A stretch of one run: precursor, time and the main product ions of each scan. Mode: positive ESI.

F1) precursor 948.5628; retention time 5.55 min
754.536 <100.0>
948.573 <33.9>
184.074 <10.7>

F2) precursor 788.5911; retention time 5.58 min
603.526 <100.0>
730.538 <60.9>
602.523 <21.0>
601.519 <17.4>
184.074 <13.0>

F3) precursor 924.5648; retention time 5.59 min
730.539 <100.0>
924.570 <32.6>
184.074 <13.2>

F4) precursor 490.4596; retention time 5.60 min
430.377 <100.0>
177.091 <20.5>
178.094 <10.3>
429.373 <7.8>
131.086 <6.7>
262.253 <6.0>
165.091 <5.9>
402.383 <5.7>
149.096 <4.7>
490.461 <4.3>
374.316 <4.0>
191.142 <4.0>
137.096 <3.8>
192.146 <3.8>

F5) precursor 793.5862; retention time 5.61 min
339.290 <100.0>
340.293 <92.7>
776.553 <50.5>
652.530 <16.7>
184.073 <13.7>
758.557 <10.3>
650.521 <10.2>
625.509 <9.5>
632.490 <8.0>
604.536 <7.4>
775.599 <7.1>
775.577 <6.8>
466.356 <6.3>
740.535 <6.1>

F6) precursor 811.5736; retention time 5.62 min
626.522 <100.0>
625.518 <12.2>
339.290 <5.2>
340.293 <4.2>

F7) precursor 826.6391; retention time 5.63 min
808.583 <100.0>
184.073 <98.4>
653.550 <21.9>
339.290 <14.2>
626.525 <13.3>
340.293 <12.0>
685.539 <9.0>
389.304 <8.7>
643.472 <8.1>
390.307 <7.8>
823.961 <7.1>
791.603 <4.4>
615.500 <4.3>
641.514 <4.3>

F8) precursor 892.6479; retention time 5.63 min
892.650 <100.0>
389.305 <23.7>
593.372 <5.6>
631.495 <5.6>
615.531 <5.2>
875.583 <5.1>
547.397 <4.4>
857.616 <3.8>
565.413 <3.6>
575.363 <3.0>
293.209 <2.9>
717.496 <2.6>
559.364 <2.5>
615.496 <2.5>

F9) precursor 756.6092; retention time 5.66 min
184.074 <100.0>
754.158 <15.6>
125.000 <7.2>
494.324 <4.2>
86.098 <3.0>

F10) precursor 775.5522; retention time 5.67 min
775.555 <100.0>
339.289 <44.9>
184.073 <41.0>
590.522 <21.4>
756.542 <9.6>
757.558 <7.8>
603.527 <6.4>
717.584 <5.7>
341.303 <5.5>
337.271 <5.0>
519.352 <4.6>
125.000 <4.2>
576.498 <4.1>
756.568 <3.5>

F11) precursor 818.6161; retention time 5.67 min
818.606 <100.0>
521.346 <29.6>
629.477 <23.3>
491.374 <17.5>
293.212 <13.2>
801.587 <7.9>
629.542 <7.3>
783.581 <6.0>
184.074 <4.8>
601.514 <4.8>
759.430 <4.6>
800.596 <3.5>
633.583 <3.4>
628.545 <2.8>

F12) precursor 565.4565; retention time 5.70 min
489.394 <100.0>
371.053 <77.0>
429.377 <42.3>
195.034 <24.4>
177.092 <15.5>
547.355 <13.6>
371.077 <11.2>
59.062 <11.0>
159.016 <11.0>
264.276 <9.5>
59.069 <7.8>
268.955 <4.8>

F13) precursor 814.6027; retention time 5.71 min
756.555 <100.0>
814.594 <28.1>
184.074 <18.9>
625.519 <8.9>
629.546 <6.4>

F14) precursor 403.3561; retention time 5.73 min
403.358 <100.0>
137.060 <43.9>
385.350 <15.0>
109.065 <12.3>
207.144 <6.2>
135.080 <5.3>
189.126 <4.7>
193.124 <4.4>
179.107 <4.2>
345.316 <4.2>
151.077 <3.3>
119.089 <2.5>
147.082 <2.2>
259.240 <2.2>

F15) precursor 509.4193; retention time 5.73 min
491.416 <100.0>
337.271 <47.8>
229.177 <36.8>
263.233 <11.3>
55.061 <10.3>
95.087 <10.2>
81.088 <3.1>

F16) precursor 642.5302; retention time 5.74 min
507.404 <100.0>
467.372 <69.5>
313.274 <53.6>
642.528 <46.9>
591.498 <39.8>
335.261 <24.9>
573.491 <23.8>
261.221 <17.4>
351.249 <14.4>
589.475 <12.7>
591.538 <9.2>
467.397 <8.0>
624.517 <5.7>
227.131 <5.3>

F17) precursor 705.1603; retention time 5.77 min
184.074 <100.0>
185.076 <17.3>
125.000 <5.4>

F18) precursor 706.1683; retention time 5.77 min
184.073 <100.0>
185.076 <38.1>
186.078 <13.7>
125.000 <6.8>
687.577 <3.9>
86.098 <3.0>

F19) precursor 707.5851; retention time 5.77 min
707.587 <100.0>
184.073 <26.1>
186.077 <14.5>
185.076 <13.6>
187.081 <4.8>
125.001 <0.8>

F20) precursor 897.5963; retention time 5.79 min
703.576 <100.0>
184.073 <23.1>
897.606 <17.6>

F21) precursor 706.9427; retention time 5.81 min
184.074 <100.0>
185.077 <25.7>
186.078 <21.6>
125.001 <4.2>

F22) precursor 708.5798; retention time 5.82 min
184.074 <100.0>
185.077 <30.0>
186.079 <15.0>

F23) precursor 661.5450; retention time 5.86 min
520.508 <100.0>
502.498 <41.1>
643.518 <14.7>
264.269 <13.5>
280.264 <6.5>
600.481 <4.1>

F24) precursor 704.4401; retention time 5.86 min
184.074 <100.0>
185.077 <18.3>
125.000 <3.8>
686.568 <3.0>

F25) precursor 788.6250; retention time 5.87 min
603.534 <100.0>
647.503 <18.6>

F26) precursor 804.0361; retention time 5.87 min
603.530 <100.0>
647.495 <20.2>
745.546 <12.0>
184.072 <10.9>
352.299 <9.3>
782.568 <5.0>
490.302 <4.0>
745.484 <3.7>
339.295 <3.3>
306.282 <3.2>

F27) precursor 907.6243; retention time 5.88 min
630.544 <100.0>
628.536 <53.9>
629.539 <44.1>
890.571 <27.3>
627.537 <8.0>
343.312 <5.7>
889.692 <5.3>
341.309 <4.2>

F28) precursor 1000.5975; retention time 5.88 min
806.568 <100.0>
1000.602 <28.1>
184.074 <9.0>
371.105 <3.6>
355.073 <3.5>

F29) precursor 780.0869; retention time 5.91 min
577.515 <100.0>
184.073 <35.2>
265.238 <3.2>

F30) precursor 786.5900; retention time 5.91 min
786.583 <100.0>
601.518 <51.3>
184.074 <11.9>
185.078 <3.4>
186.078 <2.8>

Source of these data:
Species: Rattus norvegicus
Sample: material: mammary gland fat pad; method: QTOF positive mode
Dataset: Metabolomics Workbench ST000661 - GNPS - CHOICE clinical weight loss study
